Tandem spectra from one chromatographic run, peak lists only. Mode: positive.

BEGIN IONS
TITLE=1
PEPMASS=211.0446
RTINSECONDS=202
86.048 14
98.004 7
102.917 5
115.037 5
125.902 5
153.998 14
155.079 4
164.926 4
175.059 6
186.991 6
188.993 6
192.020 6
206.927 8
211.045 100
END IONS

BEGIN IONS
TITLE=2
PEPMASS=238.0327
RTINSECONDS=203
109.005 5
119.029 5
120.022 8
136.041 25
137.029 5
138.051 4
148.001 19
149.006 4
178.037 52
179.044 8
192.907 6
194.026 4
201.942 4
238.034 100
END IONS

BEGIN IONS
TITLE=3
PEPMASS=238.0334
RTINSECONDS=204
84.914 6
105.913 7
109.010 6
118.936 7
119.012 8
137.028 5
137.047 7
148.004 4
178.038 42
179.040 11
203.026 8
205.001 9
211.042 10
238.032 100
END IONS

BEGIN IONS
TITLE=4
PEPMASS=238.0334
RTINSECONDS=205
119.026 9
120.037 8
136.035 9
137.027 15
148.004 12
149.004 18
162.016 9
177.981 14
178.038 100
179.039 10
188.917 11
211.965 9
238.035 64
END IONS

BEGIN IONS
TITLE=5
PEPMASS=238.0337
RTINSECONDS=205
86.050 5
117.005 5
123.020 6
134.929 8
136.045 15
137.027 6
146.026 5
149.011 11
154.048 5
156.934 7
178.038 100
190.880 8
197.928 6
238.034 96
END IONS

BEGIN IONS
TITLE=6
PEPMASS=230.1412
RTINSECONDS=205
118.921 14
168.982 9
169.931 7
175.072 10
176.068 8
181.008 23
182.013 8
230.141 100
END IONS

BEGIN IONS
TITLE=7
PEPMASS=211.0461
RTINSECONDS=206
86.050 12
98.012 3
114.033 10
137.032 3
138.062 3
144.960 3
154.001 6
155.003 4
169.927 3
172.944 3
182.044 3
183.063 6
188.007 2
211.047 100
END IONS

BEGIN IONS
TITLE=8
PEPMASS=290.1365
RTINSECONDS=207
84.036 8
110.018 12
122.023 18
122.039 8
141.889 7
174.918 10
176.908 9
190.933 7
212.149 7
214.929 8
217.999 7
242.137 30
273.124 6
290.137 100
END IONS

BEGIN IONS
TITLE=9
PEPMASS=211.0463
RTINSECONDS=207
86.052 10
87.052 4
93.020 4
98.011 7
114.032 4
115.043 4
133.034 4
154.006 11
155.928 4
160.893 3
166.947 7
189.954 3
194.021 4
211.045 100
END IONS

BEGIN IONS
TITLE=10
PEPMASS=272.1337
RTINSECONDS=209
86.010 5
101.004 6
165.068 7
170.873 5
172.092 6
176.015 6
196.915 7
211.982 6
236.985 5
252.101 5
254.130 100
255.132 15
257.006 5
272.137 47
END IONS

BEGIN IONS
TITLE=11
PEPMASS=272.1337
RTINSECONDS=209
80.989 8
83.043 9
86.015 8
88.029 9
100.028 14
183.956 11
217.908 8
224.927 8
248.048 10
254.056 7
254.134 94
255.139 23
256.152 9
272.138 100
END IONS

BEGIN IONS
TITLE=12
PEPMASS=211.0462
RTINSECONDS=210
76.882 5
86.049 18
97.985 5
98.010 6
111.019 4
121.966 5
127.019 6
133.962 5
140.065 4
143.925 4
148.943 4
183.063 11
192.016 5
211.046 100
END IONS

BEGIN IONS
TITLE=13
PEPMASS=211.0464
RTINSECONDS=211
86.049 24
98.009 23
106.988 5
138.059 6
150.989 6
153.993 9
155.077 7
167.872 6
183.059 7
184.067 4
185.044 4
185.076 4
202.030 8
211.048 100
END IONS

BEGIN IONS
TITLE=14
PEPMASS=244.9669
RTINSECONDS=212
120.019 16
132.040 14
168.945 14
172.998 16
200.168 18
213.877 13
217.036 23
219.054 17
224.960 13
226.073 13
231.961 23
232.998 25
237.049 14
244.968 100
END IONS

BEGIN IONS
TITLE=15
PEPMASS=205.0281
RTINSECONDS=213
79.011 14
81.025 9
91.007 8
102.917 7
104.980 100
108.975 4
150.845 10
157.916 11
158.053 7
159.014 7
162.927 11
187.016 11
187.961 11
188.028 14
END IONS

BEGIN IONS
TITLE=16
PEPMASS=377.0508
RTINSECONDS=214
84.915 7
116.013 12
120.995 6
137.955 6
149.980 6
166.997 6
198.773 7
202.034 6
273.003 8
284.980 7
288.982 6
330.967 10
331.974 8
377.051 100
END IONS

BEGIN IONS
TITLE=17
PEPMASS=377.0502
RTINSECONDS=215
76.887 7
99.028 8
119.016 8
150.934 7
160.917 7
163.072 8
188.937 10
224.953 7
271.905 8
299.696 8
318.940 7
356.949 11
375.038 16
377.055 100
END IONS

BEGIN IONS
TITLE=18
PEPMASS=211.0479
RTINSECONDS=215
86.051 23
98.011 11
100.947 6
117.008 6
122.018 4
127.022 4
129.882 5
133.951 5
138.924 4
140.943 6
147.862 5
154.002 9
183.064 11
211.047 100
END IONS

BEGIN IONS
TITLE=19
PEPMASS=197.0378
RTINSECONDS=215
97.985 3
98.008 3
100.024 8
114.039 3
115.897 5
133.892 3
165.959 4
169.056 11
169.911 3
173.904 2
174.894 4
178.910 4
194.877 4
197.037 100
END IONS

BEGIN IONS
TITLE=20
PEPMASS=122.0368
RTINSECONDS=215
79.012 6
88.965 6
95.000 9
104.924 7
105.017 100
105.069 7
106.024 6
107.992 11
122.037 45
END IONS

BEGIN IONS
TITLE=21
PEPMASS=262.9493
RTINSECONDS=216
84.915 7
168.937 7
182.841 7
188.984 11
192.927 7
196.919 8
224.942 6
228.895 7
238.928 10
241.965 7
254.933 8
258.876 8
259.926 6
262.952 100
END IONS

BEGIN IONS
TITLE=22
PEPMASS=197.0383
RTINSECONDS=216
74.891 12
98.008 5
113.014 7
124.051 20
125.014 8
134.973 12
141.058 6
155.000 8
158.934 6
169.056 18
170.052 6
171.926 10
172.893 9
197.037 100
END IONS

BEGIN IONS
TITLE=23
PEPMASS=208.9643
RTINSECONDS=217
84.915 2
98.012 3
120.021 3
125.928 2
143.929 2
150.986 3
151.990 12
152.999 17
154.990 2
168.987 2
176.936 3
183.067 5
186.903 2
208.964 100
END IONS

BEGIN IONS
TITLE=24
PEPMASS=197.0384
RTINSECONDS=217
98.011 12
99.013 7
100.021 8
112.043 5
124.051 9
135.046 4
141.076 5
154.002 8
158.960 6
169.068 5
173.171 4
178.005 5
194.910 3
197.039 100
END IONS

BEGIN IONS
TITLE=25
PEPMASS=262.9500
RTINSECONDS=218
84.915 11
153.955 9
157.023 7
164.910 7
204.924 5
210.953 13
213.863 5
227.869 5
227.995 5
240.902 5
240.998 12
249.816 7
251.978 9
262.951 100
END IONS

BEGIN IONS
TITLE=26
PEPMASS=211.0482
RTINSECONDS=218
84.913 4
86.045 13
98.009 4
108.999 4
114.040 6
127.022 7
138.060 12
139.035 5
152.993 3
154.002 3
164.937 3
183.063 4
203.011 3
211.048 100
END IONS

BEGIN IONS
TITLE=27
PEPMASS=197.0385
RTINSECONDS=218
74.889 3
98.006 15
121.041 4
124.049 7
136.985 4
139.061 4
141.072 13
156.892 3
158.934 3
169.056 19
174.911 4
194.979 3
197.040 100
END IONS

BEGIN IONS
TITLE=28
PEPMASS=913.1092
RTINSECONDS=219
140.952 18
146.998 13
158.958 14
203.088 12
221.090 17
229.094 16
247.098 13
278.982 19
304.948 15
423.175 66
424.181 32
441.178 100
442.180 26
599.148 14
END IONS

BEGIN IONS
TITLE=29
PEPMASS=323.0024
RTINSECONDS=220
84.036 9
144.011 7
168.931 7
219.911 7
276.936 16
281.332 6
301.041 7
304.853 7
304.893 7
311.972 11
316.933 6
316.960 7
321.090 9
323.001 100
END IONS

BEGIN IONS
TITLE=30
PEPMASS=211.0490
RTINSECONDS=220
84.910 5
85.018 5
86.052 37
91.008 6
95.037 5
98.009 9
138.062 8
141.945 6
154.000 7
167.063 5
171.034 6
176.034 5
183.058 9
211.050 100
END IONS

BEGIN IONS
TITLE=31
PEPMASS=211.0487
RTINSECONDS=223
86.049 17
98.012 4
114.037 3
137.015 5
138.057 5
155.005 4
176.957 4
179.037 3
183.069 15
187.964 5
194.028 4
200.938 4
200.999 4
211.048 100
END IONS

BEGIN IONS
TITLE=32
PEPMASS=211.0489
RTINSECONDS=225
74.933 7
84.913 4
86.049 18
98.011 5
100.017 4
100.941 4
104.982 5
125.922 5
144.132 5
177.987 5
185.024 4
186.907 4
195.087 4
211.049 100
END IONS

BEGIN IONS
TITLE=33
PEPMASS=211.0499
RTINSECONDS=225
86.051 24
87.057 7
98.009 6
98.941 7
116.968 6
148.944 5
154.002 10
155.080 5
163.909 6
166.009 5
183.067 5
185.913 7
194.047 5
211.051 100
END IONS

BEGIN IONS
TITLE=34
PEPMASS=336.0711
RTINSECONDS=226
122.984 31
130.022 10
136.017 26
137.013 14
146.926 9
164.977 23
178.979 9
182.000 100
199.010 9
215.995 11
240.991 13
278.818 9
298.839 11
331.068 9
END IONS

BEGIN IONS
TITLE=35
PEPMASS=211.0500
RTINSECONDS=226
86.016 3
86.050 12
98.011 3
114.035 2
125.939 3
127.940 2
148.023 3
150.058 2
153.999 7
160.007 2
183.070 5
186.874 2
193.051 2
211.050 100
END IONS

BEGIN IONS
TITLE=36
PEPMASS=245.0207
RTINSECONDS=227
98.011 20
118.015 7
119.024 9
120.024 27
138.061 10
154.001 11
159.041 14
181.001 9
189.908 10
197.041 7
217.934 7
218.934 8
221.901 15
245.020 100
END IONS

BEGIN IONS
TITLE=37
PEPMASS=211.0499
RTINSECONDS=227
84.000 4
84.913 6
86.011 6
86.052 13
137.031 4
138.066 5
143.964 3
154.000 11
166.044 6
183.069 19
195.050 4
206.973 5
209.031 4
211.051 100
END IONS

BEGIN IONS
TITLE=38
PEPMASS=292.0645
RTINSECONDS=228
80.906 4
117.980 9
120.024 64
121.029 11
127.051 7
143.044 4
145.975 6
166.011 100
167.013 20
193.104 7
209.957 4
212.924 6
255.004 5
272.910 5
END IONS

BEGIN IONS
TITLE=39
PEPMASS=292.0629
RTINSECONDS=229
80.908 17
82.902 13
120.003 15
120.024 100
121.025 13
127.047 14
128.925 11
151.051 11
165.015 15
166.009 43
198.907 11
203.008 11
213.947 15
233.024 13
END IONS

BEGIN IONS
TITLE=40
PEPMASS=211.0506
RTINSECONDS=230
84.911 5
86.052 14
98.012 18
99.015 4
114.048 5
127.027 12
127.054 7
138.060 7
144.936 6
167.076 4
167.873 4
183.065 8
194.029 4
211.051 100
END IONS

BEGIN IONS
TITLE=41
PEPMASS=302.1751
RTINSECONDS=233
88.028 4
103.050 4
106.033 7
113.004 4
188.891 3
205.888 3
210.828 6
255.946 4
258.169 4
267.917 4
277.953 5
284.172 13
296.976 3
302.174 100
END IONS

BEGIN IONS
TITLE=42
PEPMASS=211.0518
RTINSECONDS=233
83.042 5
86.055 17
98.012 8
113.027 6
114.037 8
126.074 5
138.064 15
150.999 8
154.006 6
166.047 10
167.039 5
183.066 11
192.983 5
211.053 100
END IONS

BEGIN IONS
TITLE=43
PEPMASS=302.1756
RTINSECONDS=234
85.054 5
106.033 12
140.079 4
149.986 5
185.019 4
211.048 4
212.979 5
218.007 5
227.894 4
230.928 6
231.765 4
280.929 4
291.030 6
302.177 100
END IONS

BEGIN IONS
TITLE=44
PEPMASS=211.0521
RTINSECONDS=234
86.051 7
98.010 3
99.045 4
114.039 11
136.042 4
138.063 7
141.041 3
167.079 3
168.999 4
170.006 4
183.070 4
185.083 4
190.840 3
211.052 100
END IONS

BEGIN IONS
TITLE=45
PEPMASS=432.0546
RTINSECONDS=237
82.937 6
107.034 32
119.031 100
120.029 11
130.941 7
133.002 8
135.018 66
147.997 8
196.978 7
216.035 7
232.985 7
282.017 12
353.966 7
415.040 12
END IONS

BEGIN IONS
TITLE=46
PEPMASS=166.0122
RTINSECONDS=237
84.917 17
116.925 10
119.988 11
120.025 100
120.921 7
121.027 18
121.843 7
122.988 8
124.030 11
130.997 8
143.935 7
148.959 10
148.995 8
161.933 21
END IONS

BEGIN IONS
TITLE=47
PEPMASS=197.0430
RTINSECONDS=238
84.036 5
98.011 4
115.901 5
120.022 16
127.024 5
131.930 4
140.888 4
145.994 4
147.043 6
154.003 13
157.972 4
167.999 4
185.010 5
197.041 100
END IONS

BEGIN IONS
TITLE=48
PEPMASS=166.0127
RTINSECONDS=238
84.917 6
95.001 12
102.921 12
104.005 4
120.025 100
122.029 5
124.034 7
139.070 10
143.930 7
148.943 8
148.986 12
149.997 9
160.947 9
166.010 18
END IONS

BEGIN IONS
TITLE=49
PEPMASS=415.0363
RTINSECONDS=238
90.961 6
107.034 17
119.030 100
120.035 6
135.021 13
140.953 6
218.925 8
237.856 6
268.827 6
291.933 9
300.376 8
311.944 8
366.846 11
415.035 7
END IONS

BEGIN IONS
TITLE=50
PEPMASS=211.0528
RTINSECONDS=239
86.052 13
98.014 8
99.941 4
115.040 5
120.967 3
127.030 4
138.065 12
148.947 3
152.998 4
154.006 3
166.954 3
184.073 3
189.938 3
211.052 100
END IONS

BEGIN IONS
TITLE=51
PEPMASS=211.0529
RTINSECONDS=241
80.901 3
86.052 9
86.912 5
92.971 5
114.037 3
121.046 4
141.955 6
149.875 4
153.000 5
154.007 7
168.069 4
183.070 13
185.927 6
211.055 100
END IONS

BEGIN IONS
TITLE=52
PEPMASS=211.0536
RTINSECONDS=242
86.052 14
98.012 3
110.016 3
114.034 4
143.926 5
154.004 2
155.086 3
161.915 4
173.913 3
188.998 3
192.100 2
194.042 3
204.912 2
211.055 100
END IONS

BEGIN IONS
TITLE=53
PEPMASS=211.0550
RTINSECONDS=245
86.054 25
97.943 2
98.012 4
114.037 5
138.065 2
159.892 2
170.934 3
171.036 2
176.933 2
183.074 13
185.082 2
186.836 2
195.900 2
211.054 100
END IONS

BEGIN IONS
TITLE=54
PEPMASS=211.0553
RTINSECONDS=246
86.053 4
98.015 12
114.051 4
134.924 2
154.003 6
161.943 4
183.071 12
184.075 5
184.098 4
211.055 100
END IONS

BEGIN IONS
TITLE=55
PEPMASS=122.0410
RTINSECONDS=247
79.014 11
103.003 7
105.020 100
122.041 37
END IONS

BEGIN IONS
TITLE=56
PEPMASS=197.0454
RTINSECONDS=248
99.070 5
100.027 12
113.076 5
114.008 4
120.031 4
124.060 7
135.060 5
152.046 5
154.007 12
162.919 7
165.155 4
169.059 9
195.033 6
197.045 100
END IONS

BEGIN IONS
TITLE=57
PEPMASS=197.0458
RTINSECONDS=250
98.011 6
100.029 4
117.877 2
121.029 4
124.055 6
131.029 2
133.923 4
151.911 3
152.999 3
154.007 11
154.867 2
154.908 3
184.981 4
197.045 100
END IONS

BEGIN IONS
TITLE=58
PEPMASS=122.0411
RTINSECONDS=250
79.013 8
80.018 8
105.022 100
106.023 7
122.041 41
END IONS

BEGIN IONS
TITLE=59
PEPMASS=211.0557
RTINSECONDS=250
84.916 5
86.055 26
98.011 5
114.038 13
130.941 5
135.034 4
140.082 5
155.087 5
183.080 5
185.088 4
186.883 6
193.015 3
211.057 100
END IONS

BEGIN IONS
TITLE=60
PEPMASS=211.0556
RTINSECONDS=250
86.055 13
88.865 2
98.012 6
114.038 3
138.067 8
148.949 2
158.930 2
166.940 2
183.060 4
186.999 3
197.044 2
209.046 2
209.069 2
211.056 100
END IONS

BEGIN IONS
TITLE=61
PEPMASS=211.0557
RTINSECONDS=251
86.055 17
96.948 6
98.013 9
130.941 7
137.077 6
138.063 9
149.938 4
153.967 6
170.890 5
183.070 8
184.072 5
186.906 5
190.882 6
211.055 100
END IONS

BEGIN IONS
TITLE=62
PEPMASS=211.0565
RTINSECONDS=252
82.903 6
84.919 6
86.055 17
98.010 8
116.970 5
133.055 5
138.016 5
140.993 4
142.995 5
154.008 16
172.975 4
183.071 8
206.842 5
211.056 100
END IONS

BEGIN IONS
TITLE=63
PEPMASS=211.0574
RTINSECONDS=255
84.915 5
86.054 9
95.040 7
98.014 13
114.040 5
137.992 6
138.069 5
143.985 6
148.951 5
168.067 8
170.935 6
183.071 9
192.914 6
211.057 100
END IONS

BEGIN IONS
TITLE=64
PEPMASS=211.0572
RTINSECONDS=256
86.053 17
96.030 6
98.017 23
103.007 5
114.041 6
142.943 5
148.991 5
155.087 7
168.925 5
170.027 6
183.074 6
186.913 6
198.963 4
211.057 100
END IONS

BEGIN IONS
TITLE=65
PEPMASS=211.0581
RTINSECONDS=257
86.055 36
98.014 4
114.037 11
127.028 8
138.070 10
139.965 5
140.042 5
154.006 7
155.090 4
157.938 4
183.077 5
189.005 4
193.916 3
211.057 100
END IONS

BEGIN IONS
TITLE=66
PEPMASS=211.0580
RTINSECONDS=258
81.983 2
86.054 11
98.014 8
112.985 2
114.041 4
125.925 2
138.073 2
154.010 5
155.085 4
170.956 2
178.921 2
183.073 6
205.829 3
211.058 100
END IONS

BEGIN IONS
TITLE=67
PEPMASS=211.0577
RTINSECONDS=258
86.055 11
109.052 2
114.057 3
138.068 3
155.015 3
155.091 5
166.057 3
183.076 8
192.996 3
194.036 3
195.054 3
198.976 3
204.903 3
211.057 100
END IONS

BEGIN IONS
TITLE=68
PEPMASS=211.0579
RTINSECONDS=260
86.055 11
98.015 16
100.014 5
111.978 5
123.043 5
126.069 6
138.072 6
143.938 5
154.008 7
155.093 8
157.017 6
162.921 4
183.070 14
211.058 100
END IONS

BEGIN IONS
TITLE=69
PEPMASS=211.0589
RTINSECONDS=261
84.918 4
86.053 13
87.061 5
121.046 5
126.987 4
138.068 10
140.085 5
148.961 6
154.008 5
157.024 5
183.073 12
184.078 4
184.885 5
211.058 100
END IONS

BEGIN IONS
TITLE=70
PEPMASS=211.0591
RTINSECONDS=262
86.058 12
99.018 5
114.040 5
133.958 8
135.060 5
140.082 6
153.994 5
157.938 8
162.940 6
168.030 6
171.042 8
211.059 100
END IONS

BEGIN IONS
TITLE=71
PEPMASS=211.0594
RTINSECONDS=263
86.056 15
89.020 4
98.017 7
136.934 4
149.879 2
153.000 2
154.010 3
155.088 3
162.014 5
168.074 3
183.065 2
183.081 3
193.027 2
211.058 100
END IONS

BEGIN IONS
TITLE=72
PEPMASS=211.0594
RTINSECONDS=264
86.057 15
114.042 5
114.989 4
126.074 4
127.017 4
138.072 14
141.006 5
151.993 6
154.009 6
182.945 5
183.078 11
192.942 4
196.985 5
211.059 100
END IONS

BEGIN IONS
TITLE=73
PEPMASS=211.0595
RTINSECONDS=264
76.893 4
86.056 14
87.061 3
114.043 9
120.977 3
126.032 4
148.953 4
156.980 4
176.934 4
183.077 4
184.073 3
185.939 5
186.922 3
211.059 100
END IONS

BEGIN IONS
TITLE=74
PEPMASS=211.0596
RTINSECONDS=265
82.030 5
83.010 4
86.058 12
98.014 16
98.976 4
114.039 7
146.910 4
154.009 8
166.975 5
170.930 5
182.947 4
183.074 9
184.916 7
211.060 100
END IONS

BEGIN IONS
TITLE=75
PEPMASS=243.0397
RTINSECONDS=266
84.004 10
86.057 9
120.028 7
137.070 5
168.914 9
173.904 8
197.050 11
202.953 6
214.947 5
217.963 11
243.037 100
END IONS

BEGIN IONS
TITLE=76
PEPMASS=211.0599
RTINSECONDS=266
84.921 3
86.056 15
87.057 4
123.020 3
154.013 3
182.943 4
193.966 5
196.866 3
206.870 3
209.046 3
211.060 100
END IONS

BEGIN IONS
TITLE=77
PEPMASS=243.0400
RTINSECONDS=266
98.015 9
110.997 13
120.029 14
151.917 7
164.921 13
192.963 7
196.031 14
197.047 8
200.924 7
203.959 7
206.922 9
218.988 13
224.001 9
243.039 100
END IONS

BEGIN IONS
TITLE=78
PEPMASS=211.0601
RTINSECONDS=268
86.057 25
99.037 4
110.022 4
137.042 3
151.912 3
154.009 4
155.004 6
157.870 3
169.968 3
183.079 3
189.008 4
190.013 4
195.034 3
211.060 100
END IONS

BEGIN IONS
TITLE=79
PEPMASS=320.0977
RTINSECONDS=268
120.030 100
166.020 78
167.018 12
168.020 12
173.022 7
197.043 6
207.017 6
211.057 7
218.930 6
234.130 7
246.918 7
281.952 7
295.006 8
299.915 6
END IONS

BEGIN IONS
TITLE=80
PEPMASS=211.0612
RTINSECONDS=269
84.004 6
86.056 6
121.049 5
137.997 5
149.069 3
154.011 12
158.864 4
177.998 5
180.990 5
183.072 6
184.933 5
194.025 4
207.044 3
211.060 100
END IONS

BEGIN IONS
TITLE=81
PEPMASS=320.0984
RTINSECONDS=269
86.056 7
95.041 5
120.029 89
121.034 9
148.942 4
155.081 14
166.020 100
167.023 13
201.042 7
205.120 8
226.982 5
244.771 5
250.775 5
320.102 6
END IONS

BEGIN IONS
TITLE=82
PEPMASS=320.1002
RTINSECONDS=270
84.921 10
95.047 8
106.994 10
120.029 75
121.033 9
137.073 14
149.000 8
166.021 100
167.004 9
232.862 8
270.787 9
295.987 10
297.984 8
316.972 12
END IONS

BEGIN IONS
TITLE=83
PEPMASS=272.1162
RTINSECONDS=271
90.013 100
91.018 16
97.050 13
125.036 11
153.067 11
175.845 7
179.000 8
183.100 17
239.053 10
245.914 8
249.045 9
250.027 13
267.062 9
272.118 20
END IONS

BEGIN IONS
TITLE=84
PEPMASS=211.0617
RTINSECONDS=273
84.005 5
84.920 3
86.057 18
97.019 5
114.032 4
154.005 8
155.087 6
159.942 6
164.933 5
183.079 15
185.097 3
207.920 6
211.061 100
END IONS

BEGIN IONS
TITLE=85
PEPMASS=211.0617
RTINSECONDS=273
86.058 14
87.060 11
98.016 16
109.913 4
110.027 4
114.043 3
127.030 7
133.908 6
138.075 7
143.943 8
168.008 6
183.066 6
184.082 5
211.061 100
END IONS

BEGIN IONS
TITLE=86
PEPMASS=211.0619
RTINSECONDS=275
84.920 3
86.056 30
97.007 3
98.017 4
114.041 6
138.069 4
140.081 5
152.012 3
166.947 3
172.001 5
177.020 3
188.988 3
201.986 3
211.063 100
END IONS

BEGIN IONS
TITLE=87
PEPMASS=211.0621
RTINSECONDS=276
74.893 2
86.058 13
98.014 9
124.055 3
127.027 3
143.939 2
149.930 3
154.009 4
168.884 2
183.077 12
185.918 2
190.968 4
194.040 2
211.062 100
END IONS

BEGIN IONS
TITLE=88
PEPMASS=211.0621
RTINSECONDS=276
84.921 3
86.056 10
98.018 11
116.976 3
120.033 3
126.029 3
150.981 3
154.017 4
155.094 5
161.941 4
166.058 3
174.001 2
176.945 4
211.062 100
END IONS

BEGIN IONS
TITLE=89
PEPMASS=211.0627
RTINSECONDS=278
86.020 5
86.056 13
98.015 13
109.027 8
111.983 5
114.048 7
138.071 6
155.011 7
166.067 8
182.910 8
183.078 15
194.046 4
205.950 5
211.063 100
END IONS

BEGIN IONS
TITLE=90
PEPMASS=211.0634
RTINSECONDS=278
81.032 2
86.057 22
114.032 2
152.999 2
156.086 4
157.931 3
166.058 3
169.015 2
174.032 4
183.077 14
186.997 3
196.040 3
208.979 2
211.062 100
END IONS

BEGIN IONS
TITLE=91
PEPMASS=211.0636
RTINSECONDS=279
86.020 6
86.057 22
98.015 16
114.044 8
142.016 5
153.006 5
154.015 8
174.055 6
178.015 6
193.030 4
209.042 3
211.064 100
END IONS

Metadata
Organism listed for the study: Homo sapiens
Mass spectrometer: maXis
Preparation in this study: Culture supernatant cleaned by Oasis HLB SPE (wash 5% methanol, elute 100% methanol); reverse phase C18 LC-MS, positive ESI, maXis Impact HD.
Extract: SPE, 100% methanol elution
Setting: aerobic
Material: culture supernatant
Strain: Staphylococcus epidermidis NIHLM023
Medium: tryptic soy broth
Method: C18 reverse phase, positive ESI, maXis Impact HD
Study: HMP cultures full set
MassIVE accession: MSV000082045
